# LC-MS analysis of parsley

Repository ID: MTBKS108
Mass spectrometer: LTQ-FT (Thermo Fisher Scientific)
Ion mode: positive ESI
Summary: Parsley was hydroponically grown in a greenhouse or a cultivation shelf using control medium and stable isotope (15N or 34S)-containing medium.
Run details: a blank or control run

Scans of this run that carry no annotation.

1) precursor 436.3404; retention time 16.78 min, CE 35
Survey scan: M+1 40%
-----
149.007,0.05;
294.183,0.01;
296.719,0.01;
306.908,0.02;
324.704,0.01;
331.213,0.02;
366.419,0.02;
391.066,1.00;
394.251,0.02;
395.116,0.01;
408.111,0.01;
412.728,0.04;
413.673,0.05;
418.045,0.07;
418.972,0.03;
422.737,0.02;
429.050,0.01
-----

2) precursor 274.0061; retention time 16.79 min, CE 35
-----
139.095,0.06;
149.193,0.10;
163.155,0.08;
186.812,0.09;
189.144,0.13;
198.995,0.13;
201.163,0.27;
217.140,0.14;
221.106,0.07;
229.873,0.08;
232.903,0.62;
246.289,0.07;
247.002,0.08;
250.734,0.08;
253.879,0.12;
256.076,1.00;
256.998,0.10;
264.949,0.11
-----

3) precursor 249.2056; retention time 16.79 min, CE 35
-----
101.054,0.09;
114.922,0.37;
117.038,0.16;
123.152,0.04;
133.031,0.04;
160.910,0.04;
173.158,1.00;
175.035,0.09;
189.171,0.06;
193.137,0.19;
203.103,0.08;
205.150,0.05;
207.022,0.03;
207.865,0.15;
209.033,0.05;
221.015,0.09;
226.856,0.05;
231.043,0.39
-----

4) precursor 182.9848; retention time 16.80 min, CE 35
-----
141.974,1.00;
165.040,0.02
-----

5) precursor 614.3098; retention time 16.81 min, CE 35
-----
193.177,0.46;
272.331,0.39;
288.065,0.38;
314.951,0.36;
490.808,0.16;
525.365,0.14;
527.891,0.44;
537.983,0.20;
568.099,0.47;
576.436,0.15;
577.696,0.22;
578.492,0.28;
587.681,0.23;
590.548,0.13;
595.543,1.00;
596.309,0.83;
596.958,0.15;
599.708,0.59
-----

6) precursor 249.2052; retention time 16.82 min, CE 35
-----
100.920,0.09;
114.873,0.31;
117.000,0.09;
122.850,0.05;
144.098,0.04;
151.068,0.04;
173.036,1.00;
174.908,0.06;
179.039,0.04;
193.010,0.07;
203.182,0.15;
205.020,0.04;
208.796,0.06;
220.905,0.10;
222.051,0.03;
226.984,0.05;
230.919,0.46;
233.005,0.04
-----

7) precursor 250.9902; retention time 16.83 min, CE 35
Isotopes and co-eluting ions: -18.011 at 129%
-----
107.141,0.03;
116.967,0.04;
173.063,0.03;
175.148,0.14;
176.053,0.03;
180.049,0.10;
181.141,0.04;
195.194,0.05;
207.057,0.04;
208.966,0.36;
210.027,0.40;
223.178,0.09;
226.863,0.11;
227.918,0.16;
233.055,1.00;
234.034,0.05;
234.979,0.14;
236.095,0.03
-----

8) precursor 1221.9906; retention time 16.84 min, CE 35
-----
554.172,0.03;
666.167,0.03;
766.067,0.03;
767.211,0.03;
779.122,0.04;
870.321,0.04;
878.131,0.21;
879.065,0.03;
890.128,0.07;
898.394,0.02;
976.360,0.02;
978.160,0.18;
986.351,0.02;
990.185,0.43;
1070.265,0.05;
1090.146,1.00;
1091.347,0.07;
1197.305,0.02
-----

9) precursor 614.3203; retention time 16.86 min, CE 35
-----
473.998,0.25;
485.974,0.34;
497.176,0.30;
509.437,0.63;
534.849,0.11;
542.824,0.06;
567.840,0.49;
568.913,0.12;
577.643,0.56;
590.518,0.23;
595.794,1.00;
597.009,0.07;
599.717,0.07
-----

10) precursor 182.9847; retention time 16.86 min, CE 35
-----
141.857,1.00;
164.944,0.04
-----

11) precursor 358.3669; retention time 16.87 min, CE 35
-----
106.106,0.03;
312.372,0.06;
314.390,0.06;
315.321,0.03;
316.963,0.03;
318.023,0.03;
340.401,1.00;
341.388,0.10;
343.932,0.02
-----

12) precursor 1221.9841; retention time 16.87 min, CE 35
-----
666.306,0.06;
765.483,0.03;
766.379,0.07;
767.312,0.04;
776.323,0.03;
778.031,0.08;
867.185,0.02;
878.273,0.21;
879.259,0.07;
890.146,0.13;
958.078,0.02;
970.300,0.04;
978.259,0.20;
979.131,0.06;
990.105,0.59;
991.012,0.03;
1090.129,1.00;
1091.239,0.04
-----

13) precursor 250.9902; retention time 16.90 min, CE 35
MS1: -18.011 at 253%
-----
99.023,0.05;
116.977,0.04;
136.095,0.08;
174.220,0.06;
174.972,0.19;
180.073,0.12;
181.089,0.07;
195.068,0.04;
205.023,0.07;
207.109,0.07;
209.053,0.48;
210.078,0.54;
222.989,0.10;
226.944,0.08;
227.923,0.19;
233.036,1.00;
234.903,0.07;
236.108,0.05
-----

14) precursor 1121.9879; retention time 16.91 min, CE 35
-----
654.339,0.03;
665.890,0.05;
756.214,0.03;
758.205,0.03;
766.167,0.05;
767.195,0.03;
778.162,0.20;
779.236,0.05;
790.173,0.07;
878.233,0.26;
879.603,0.05;
880.380,0.05;
890.237,0.49;
891.372,0.06;
970.132,0.06;
990.135,1.00;
991.107,0.12;
1060.540,0.03
-----

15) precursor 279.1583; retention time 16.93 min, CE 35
-----
94.889,0.01;
148.930,0.27;
167.051,0.07;
201.231,0.01;
204.934,1.00;
233.107,0.02;
235.175,0.01;
237.856,0.21;
251.300,0.02;
255.887,0.01;
260.997,0.13
-----

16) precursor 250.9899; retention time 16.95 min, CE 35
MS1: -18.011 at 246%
-----
99.015,0.05;
136.029,0.08;
137.067,0.06;
174.001,0.04;
175.113,0.17;
180.121,0.07;
181.095,0.04;
193.074,0.05;
195.111,0.05;
204.958,0.05;
208.979,0.21;
210.036,0.31;
215.139,0.04;
223.080,0.06;
226.991,0.07;
227.970,0.10;
232.939,1.00;
235.035,0.17
-----

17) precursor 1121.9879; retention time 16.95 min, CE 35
-----
645.968,0.03;
678.128,0.01;
758.231,0.04;
766.119,0.05;
767.052,0.03;
778.191,0.16;
779.280,0.06;
790.258,0.06;
858.079,0.02;
859.239,0.03;
870.810,0.02;
878.232,0.23;
879.067,0.09;
890.203,0.26;
970.320,0.04;
990.097,1.00;
990.766,0.08;
991.377,0.01
-----

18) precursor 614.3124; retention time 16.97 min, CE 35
-----
300.121,0.17;
398.261,0.19;
486.737,0.16;
523.757,0.36;
551.020,0.59;
552.810,0.23;
554.572,0.11;
568.008,0.04;
571.025,0.18;
573.036,0.49;
578.303,0.23;
592.647,0.08;
595.847,1.00;
606.304,0.17
-----

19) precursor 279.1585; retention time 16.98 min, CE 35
-----
148.983,0.34;
166.953,0.09;
205.034,1.00;
219.182,0.01;
221.171,0.02;
236.194,0.02;
237.994,0.15;
251.010,0.01;
261.059,0.08
-----

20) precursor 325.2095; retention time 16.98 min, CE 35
-----
212.104,0.05;
213.162,0.03;
268.229,1.00;
269.258,0.93;
280.147,0.01;
283.907,0.01;
296.780,0.02;
307.077,0.02;
309.115,0.01
-----

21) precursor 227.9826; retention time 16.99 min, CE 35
-----
69.044,0.01;
109.099,0.01;
157.129,0.01;
170.912,0.04;
173.139,0.02;
183.990,0.01;
186.957,1.00;
200.193,0.03;
210.115,0.14;
212.153,0.03
-----

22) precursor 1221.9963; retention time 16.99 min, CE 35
-----
646.229,0.04;
758.239,0.04;
766.065,0.06;
767.180,0.07;
778.153,0.07;
787.178,0.03;
859.138,0.05;
878.116,0.22;
879.179,0.10;
890.141,0.15;
958.119,0.02;
978.109,0.31;
990.171,0.52;
1069.904,0.04;
1089.616,0.04;
1090.225,1.00;
1091.364,0.12;
1108.208,0.05
-----

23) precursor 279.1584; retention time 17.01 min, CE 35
-----
149.092,0.35;
166.968,0.07;
204.818,1.00;
233.044,0.01;
237.891,0.18;
251.060,0.02;
261.019,0.11;
264.324,0.01
-----

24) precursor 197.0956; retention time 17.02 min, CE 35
-----
104.935,1.00;
118.935,0.34;
141.087,0.01;
156.058,0.01;
168.875,0.01;
179.077,0.05
-----

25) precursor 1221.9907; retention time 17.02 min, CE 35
-----
443.285,0.02;
666.092,0.02;
715.430,0.02;
766.037,0.03;
768.250,0.02;
778.055,0.09;
858.086,0.03;
866.138,0.08;
878.162,0.29;
879.267,0.03;
890.177,0.15;
896.242,0.02;
978.037,0.18;
979.214,0.04;
990.013,0.46;
991.178,0.04;
1090.227,1.00;
1091.205,0.03
-----

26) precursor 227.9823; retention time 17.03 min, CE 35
-----
95.096,0.01;
172.169,0.03;
182.028,0.02;
186.970,1.00;
192.130,0.03;
205.169,0.02;
210.005,0.09;
212.093,0.03
-----

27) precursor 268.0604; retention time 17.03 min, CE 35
-----
96.863,0.03;
166.169,0.01;
178.883,0.01;
193.167,0.01;
207.091,0.04;
210.067,0.03;
212.168,1.00;
223.117,0.03;
224.281,0.01;
225.963,0.02;
227.024,0.19;
232.220,0.02;
237.951,0.01;
240.134,0.03;
244.902,0.03;
250.156,0.24;
252.151,0.07;
259.183,0.02
-----

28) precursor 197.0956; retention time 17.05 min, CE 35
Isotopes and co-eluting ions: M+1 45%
-----
104.903,1.00;
118.962,0.39;
155.992,0.02;
179.123,0.05
-----

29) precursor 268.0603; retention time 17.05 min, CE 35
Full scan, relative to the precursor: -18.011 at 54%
-----
121.867,0.01;
169.179,0.01;
183.941,0.02;
187.997,0.02;
194.101,0.02;
212.094,1.00;
222.217,0.02;
224.095,0.02;
226.025,0.01;
226.983,0.17;
232.262,0.03;
233.104,0.03;
240.153,0.06;
244.748,0.02;
249.882,0.31;
252.123,0.04;
253.040,0.02;
257.081,0.03
-----

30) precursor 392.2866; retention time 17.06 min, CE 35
-----
149.021,1.00;
149.954,0.50;
167.033,0.31;
167.982,0.20;
256.071,0.05;
274.170,0.07;
279.264,0.17;
280.180,0.30;
291.842,0.07;
302.082,0.08;
346.010,0.14;
347.105,0.15;
348.242,0.13;
349.270,0.12;
351.321,0.34;
371.399,0.10;
374.074,0.33;
375.072,0.38
-----

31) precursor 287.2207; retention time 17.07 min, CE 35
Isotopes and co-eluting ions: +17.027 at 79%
-----
149.162,0.08;
161.181,0.07;
187.053,0.13;
194.984,0.07;
196.197,0.06;
203.144,0.07;
223.026,0.13;
225.053,0.20;
229.035,0.06;
240.900,0.10;
242.299,0.06;
243.022,0.06;
245.951,0.21;
255.085,0.05;
269.190,1.00;
270.240,0.09;
271.139,0.07;
272.093,0.08
-----

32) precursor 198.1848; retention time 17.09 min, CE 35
-----
69.015,0.42;
78.917,0.28;
81.050,0.54;
82.932,1.00;
93.069,0.45;
95.031,0.42;
96.998,0.94;
100.069,0.22;
104.953,0.78;
105.973,0.80;
107.073,0.60;
111.044,0.44;
114.019,0.31;
119.980,0.32;
121.102,0.54;
128.003,0.33;
157.043,0.30;
180.086,0.54
-----

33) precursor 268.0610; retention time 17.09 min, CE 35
-----
92.869,0.01;
95.075,0.01;
152.065,0.01;
166.118,0.02;
197.143,0.02;
212.041,1.00;
225.277,0.03;
225.984,0.02;
227.020,0.07;
231.914,0.01;
240.142,0.02;
241.012,0.01;
250.107,0.14;
252.202,0.03;
253.107,0.03;
258.903,0.02
-----

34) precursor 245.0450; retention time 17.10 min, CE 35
-----
129.140,0.05;
169.914,0.03;
171.161,0.10;
173.192,0.04;
175.221,0.07;
182.795,0.03;
184.906,0.20;
186.997,0.04;
189.115,0.05;
194.895,0.03;
199.062,0.12;
201.257,0.11;
203.202,0.08;
204.128,0.05;
217.038,0.09;
227.024,1.00;
228.174,0.14;
229.145,0.11
-----

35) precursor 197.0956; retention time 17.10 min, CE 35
-----
104.963,1.00;
119.056,0.37;
141.106,0.02;
155.131,0.02;
155.970,0.02;
169.134,0.01;
179.106,0.05
-----

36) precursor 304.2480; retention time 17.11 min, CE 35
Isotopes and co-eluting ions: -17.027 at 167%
-----
134.830,0.03;
154.167,0.03;
187.135,0.04;
199.039,0.05;
245.060,0.04;
258.049,0.03;
258.787,0.06;
262.880,1.00;
263.960,0.28;
267.858,0.02;
268.982,0.03;
276.142,0.07;
277.101,0.10;
280.825,0.23;
281.874,0.08;
286.284,0.27;
287.006,0.21;
290.070,0.04
-----

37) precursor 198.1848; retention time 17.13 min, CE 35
-----
69.030,0.36;
78.930,0.22;
81.041,0.30;
82.978,0.63;
85.936,0.14;
92.927,0.34;
94.987,0.23;
96.931,1.00;
100.081,0.21;
104.977,0.42;
105.930,0.31;
107.034,0.32;
111.139,0.15;
114.084,0.20;
118.887,0.16;
121.139,0.32;
128.157,0.18;
180.021,0.41
-----

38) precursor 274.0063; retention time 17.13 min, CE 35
-----
140.064,0.06;
144.982,0.06;
149.031,0.07;
163.137,0.08;
185.053,0.08;
189.127,0.07;
198.921,0.16;
201.190,0.10;
203.980,0.09;
214.253,0.09;
216.003,0.07;
231.269,0.09;
232.111,0.14;
232.862,1.00;
238.201,0.07;
245.770,0.09;
250.782,0.17;
256.210,0.63
-----

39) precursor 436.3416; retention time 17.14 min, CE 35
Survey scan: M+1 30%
-----
149.133,0.04;
186.103,0.01;
278.695,0.02;
355.356,0.01;
376.946,0.01;
389.885,0.06;
391.153,1.00;
393.031,0.02;
394.764,0.08;
403.915,0.02;
405.090,0.01;
407.969,0.03;
410.728,0.02;
417.457,0.05;
418.119,0.07;
418.802,0.02;
422.345,0.06
-----

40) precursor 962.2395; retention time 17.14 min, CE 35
-----
898.123,1.00;
916.435,0.67;
944.684,0.98
-----

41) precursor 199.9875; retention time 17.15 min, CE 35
-----
80.980,0.01;
83.091,0.03;
84.033,0.02;
98.090,0.03;
106.992,0.01;
108.089,0.01;
111.034,0.05;
112.061,0.02;
158.876,1.00;
163.111,0.01;
182.106,0.12
-----

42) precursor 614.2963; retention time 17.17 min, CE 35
-----
330.838,0.34;
354.676,0.30;
362.173,0.20;
459.159,0.13;
469.358,0.31;
526.075,0.19;
540.714,0.06;
558.777,0.09;
568.954,0.24;
569.898,0.21;
572.883,0.37;
573.899,0.78;
577.706,0.08;
586.623,0.08;
596.597,1.00
-----

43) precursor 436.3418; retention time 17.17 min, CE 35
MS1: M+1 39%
-----
222.191,0.01;
260.264,0.02;
279.152,0.02;
312.662,0.02;
377.129,0.01;
390.408,0.18;
391.169,1.00;
394.942,0.05;
399.963,0.02;
403.047,0.01;
413.152,0.03;
417.301,0.02;
417.904,0.16;
418.717,0.04;
419.406,0.05
-----

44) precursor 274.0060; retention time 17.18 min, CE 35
-----
134.967,0.14;
171.053,0.13;
177.161,0.11;
195.218,0.08;
213.251,0.09;
215.262,0.06;
217.212,0.09;
218.105,0.08;
228.042,0.08;
229.158,0.18;
233.006,1.00;
244.073,0.14;
245.234,0.10;
245.969,0.18;
250.961,0.21;
255.000,0.42;
256.089,0.97;
258.058,0.08
-----

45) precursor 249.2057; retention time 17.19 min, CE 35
-----
101.012,0.06;
109.023,0.03;
114.951,0.24;
117.088,0.12;
161.021,0.02;
173.047,1.00;
174.896,0.06;
189.155,0.02;
191.043,0.02;
193.140,0.09;
203.084,0.06;
205.006,0.04;
208.119,0.06;
208.937,0.06;
218.064,0.02;
221.086,0.07;
231.042,0.36;
232.855,0.03
-----

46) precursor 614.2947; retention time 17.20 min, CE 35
-----
287.195,0.26;
315.246,0.04;
346.138,0.05;
418.240,0.27;
521.981,0.44;
578.699,0.39;
595.850,1.00;
596.895,0.19;
602.430,0.28;
605.894,0.11
-----

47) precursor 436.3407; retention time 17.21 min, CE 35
-----
149.033,0.05;
260.947,0.02;
270.957,0.01;
294.258,0.01;
304.129,0.02;
314.962,0.03;
323.399,0.02;
324.376,0.01;
378.945,0.02;
391.021,1.00;
393.164,0.02;
395.054,0.07;
407.260,0.01;
410.824,0.01;
418.101,0.11;
419.130,0.04;
424.268,0.03
-----

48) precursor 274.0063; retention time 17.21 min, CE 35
-----
149.049,0.20;
174.955,0.23;
178.047,0.05;
189.189,0.12;
202.953,0.13;
216.056,0.04;
217.226,0.09;
228.916,0.10;
230.081,0.06;
231.217,0.05;
233.043,1.00;
245.249,0.13;
251.153,0.09;
255.196,0.53;
256.203,0.83;
256.829,0.17;
257.993,0.09;
274.008,0.07
-----

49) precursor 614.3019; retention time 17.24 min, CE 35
-----
356.713,0.22;
470.386,0.48;
481.254,0.10;
550.053,0.26;
567.874,0.51;
568.895,0.49;
573.558,0.47;
578.100,0.24;
596.294,1.00;
597.392,0.35;
604.642,0.50
-----

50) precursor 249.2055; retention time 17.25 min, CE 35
-----
114.944,0.37;
116.953,0.07;
133.120,0.04;
137.072,0.03;
148.863,0.02;
160.972,0.03;
172.932,1.00;
174.993,0.06;
185.148,0.02;
191.156,0.02;
193.083,0.10;
203.253,0.13;
204.906,0.03;
206.990,0.10;
208.141,0.13;
221.083,0.06;
231.096,0.48;
234.078,0.02
-----

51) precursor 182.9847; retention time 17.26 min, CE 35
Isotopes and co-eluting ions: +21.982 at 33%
-----
141.966,1.00;
165.003,0.04
-----

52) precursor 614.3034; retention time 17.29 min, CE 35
-----
219.275,0.21;
257.894,0.13;
403.189,0.10;
429.386,0.36;
525.851,0.05;
554.911,0.47;
561.483,0.45;
568.181,0.70;
570.845,0.35;
577.849,0.88;
578.891,0.16;
586.818,0.22;
590.579,0.09;
595.726,1.00;
596.778,0.31;
598.888,0.34;
599.910,0.12
-----

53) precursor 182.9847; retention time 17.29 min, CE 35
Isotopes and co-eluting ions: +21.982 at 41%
-----
105.052,0.01;
141.852,1.00;
159.821,0.02;
165.026,0.03
-----

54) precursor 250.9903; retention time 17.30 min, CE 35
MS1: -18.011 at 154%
-----
105.089,0.03;
135.963,0.09;
137.000,0.10;
151.085,0.03;
175.089,0.21;
180.109,0.16;
181.036,0.07;
193.190,0.05;
205.071,0.07;
206.919,0.05;
208.974,0.37;
210.051,0.50;
223.075,0.15;
226.945,0.07;
227.910,0.15;
232.921,1.00;
233.825,0.04;
235.069,0.08
-----

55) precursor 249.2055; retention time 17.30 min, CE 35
-----
99.921,0.03;
100.943,0.04;
115.136,0.21;
117.007,0.14;
123.092,0.03;
133.039,0.10;
147.143,0.03;
173.155,1.00;
175.126,0.16;
189.184,0.04;
193.067,0.09;
203.075,0.15;
204.984,0.11;
208.008,0.24;
208.923,0.05;
221.158,0.07;
230.931,0.46;
232.987,0.05
-----

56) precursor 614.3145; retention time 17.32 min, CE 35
-----
288.108,0.15;
301.062,0.06;
371.008,0.06;
401.119,0.17;
494.510,0.13;
533.826,0.13;
537.611,0.07;
567.880,0.17;
569.680,0.19;
570.845,0.36;
574.719,0.15;
578.309,0.06;
579.086,0.15;
590.682,0.32;
591.313,0.14;
594.141,0.25;
596.289,1.00;
597.152,0.25
-----

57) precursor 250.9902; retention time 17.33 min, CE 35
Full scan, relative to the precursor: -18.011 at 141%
-----
136.181,0.12;
136.943,0.07;
149.102,0.04;
155.097,0.05;
174.869,0.28;
180.206,0.13;
181.104,0.10;
192.952,0.07;
204.982,0.06;
208.956,0.43;
209.982,0.51;
215.116,0.05;
223.020,0.08;
227.987,0.13;
231.185,0.06;
233.103,1.00;
235.011,0.19;
236.030,0.04
-----

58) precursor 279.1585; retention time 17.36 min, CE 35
-----
149.037,0.31;
167.013,0.05;
201.026,0.02;
204.943,1.00;
233.110,0.01;
236.274,0.02;
237.990,0.10;
243.223,0.01;
251.075,0.02;
261.104,0.09;
262.318,0.01
-----

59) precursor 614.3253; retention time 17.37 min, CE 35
-----
269.800,0.08;
287.109,0.15;
307.280,0.23;
509.394,0.11;
541.800,0.09;
568.414,0.10;
572.626,0.28;
573.999,0.36;
575.326,0.94;
577.714,0.16;
582.120,0.53;
584.045,0.17;
585.295,0.17;
586.945,0.91;
595.628,1.00;
596.315,0.57;
598.887,0.15
-----

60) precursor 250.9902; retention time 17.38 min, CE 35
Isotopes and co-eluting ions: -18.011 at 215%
-----
116.942,0.06;
136.096,0.07;
137.144,0.07;
173.164,0.04;
175.037,0.15;
180.073,0.15;
191.072,0.04;
195.040,0.06;
205.009,0.08;
207.045,0.04;
208.945,0.47;
209.997,0.55;
215.222,0.07;
223.170,0.13;
227.973,0.14;
233.057,1.00;
235.019,0.13;
236.019,0.08
-----

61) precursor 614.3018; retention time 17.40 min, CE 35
-----
485.925,0.17;
497.862,0.10;
525.849,0.45;
552.855,0.72;
572.794,0.46;
579.425,0.51;
588.860,0.20;
590.988,0.38;
596.759,1.00;
597.790,0.99;
604.898,0.48
-----

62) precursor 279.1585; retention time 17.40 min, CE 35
-----
149.069,0.23;
167.009,0.06;
204.910,1.00;
233.198,0.02;
237.234,0.04;
237.876,0.11;
251.146,0.01;
260.984,0.08;
262.968,0.01
-----

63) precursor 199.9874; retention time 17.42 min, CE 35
-----
69.032,0.01;
81.983,0.02;
83.059,0.01;
83.971,0.02;
98.035,0.01;
105.089,0.01;
111.077,0.04;
112.068,0.04;
122.059,0.02;
157.204,0.01;
158.895,1.00;
164.026,0.02;
181.180,0.03;
182.060,0.14
-----

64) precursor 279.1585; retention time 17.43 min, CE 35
-----
149.053,0.21;
167.095,0.04;
190.922,0.02;
200.915,0.01;
204.861,1.00;
233.139,0.01;
236.219,0.03;
238.084,0.13;
251.171,0.01;
255.089,0.01;
260.936,0.12;
264.174,0.01
-----

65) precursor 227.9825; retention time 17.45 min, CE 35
-----
135.141,0.02;
143.940,0.02;
154.135,0.02;
172.129,0.02;
182.183,0.02;
183.899,0.05;
185.084,0.02;
186.965,1.00;
191.946,0.02;
200.064,0.02;
205.048,0.02;
209.234,0.03;
210.042,0.20;
211.032,0.04;
212.183,0.03;
213.021,0.01;
214.093,0.02
-----

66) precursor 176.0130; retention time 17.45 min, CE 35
-----
130.009,0.04;
131.152,0.03;
132.005,0.05;
132.966,0.11;
133.999,0.13;
134.962,1.00;
136.994,0.07;
148.071,0.15;
149.125,0.02;
152.914,0.12;
158.075,0.73;
160.098,0.05
-----

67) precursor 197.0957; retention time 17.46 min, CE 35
-----
104.945,1.00;
118.935,0.35;
141.134,0.02;
155.162,0.02;
156.007,0.02;
179.061,0.05
-----

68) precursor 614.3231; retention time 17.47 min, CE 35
-----
265.185,0.11;
298.026,0.13;
315.309,0.25;
534.632,0.11;
551.862,0.21;
552.861,0.07;
561.255,0.08;
567.948,0.74;
570.049,0.17;
572.658,0.63;
576.001,0.06;
578.928,0.07;
583.809,0.24;
595.692,1.00;
596.426,0.21;
597.904,0.15;
599.183,0.18;
599.984,0.43
-----

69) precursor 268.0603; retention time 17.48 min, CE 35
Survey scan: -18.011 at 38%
-----
84.983,0.01;
150.857,0.03;
155.018,0.01;
166.824,0.01;
169.072,0.01;
184.109,0.02;
189.234,0.01;
212.193,1.00;
213.994,0.01;
222.032,0.01;
226.936,0.17;
244.911,0.05;
249.823,0.25;
251.282,0.02;
252.085,0.07;
253.040,0.01
-----

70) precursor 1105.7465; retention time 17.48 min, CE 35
-----
980.470,0.18;
982.821,0.79;
1025.432,1.00;
1059.360,0.47;
1078.557,0.30
-----

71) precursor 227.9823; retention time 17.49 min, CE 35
-----
95.047,0.01;
100.890,0.01;
116.026,0.02;
163.888,0.02;
168.930,0.02;
181.989,0.02;
186.846,1.00;
200.151,0.02;
205.066,0.02;
210.049,0.20;
211.081,0.02;
212.138,0.02
-----

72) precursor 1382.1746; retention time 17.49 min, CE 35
-----
1147.398,0.19;
1345.651,1.00
-----

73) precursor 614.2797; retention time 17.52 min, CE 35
-----
452.127,0.08;
458.908,0.12;
508.247,0.05;
517.884,0.14;
534.933,0.33;
567.289,0.14;
571.672,0.06;
577.295,0.07;
595.213,0.18;
596.239,1.00;
596.932,0.03;
597.742,0.16;
599.553,0.35
-----

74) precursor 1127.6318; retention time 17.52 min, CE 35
-----
763.656,1.00;
1108.676,0.42
-----
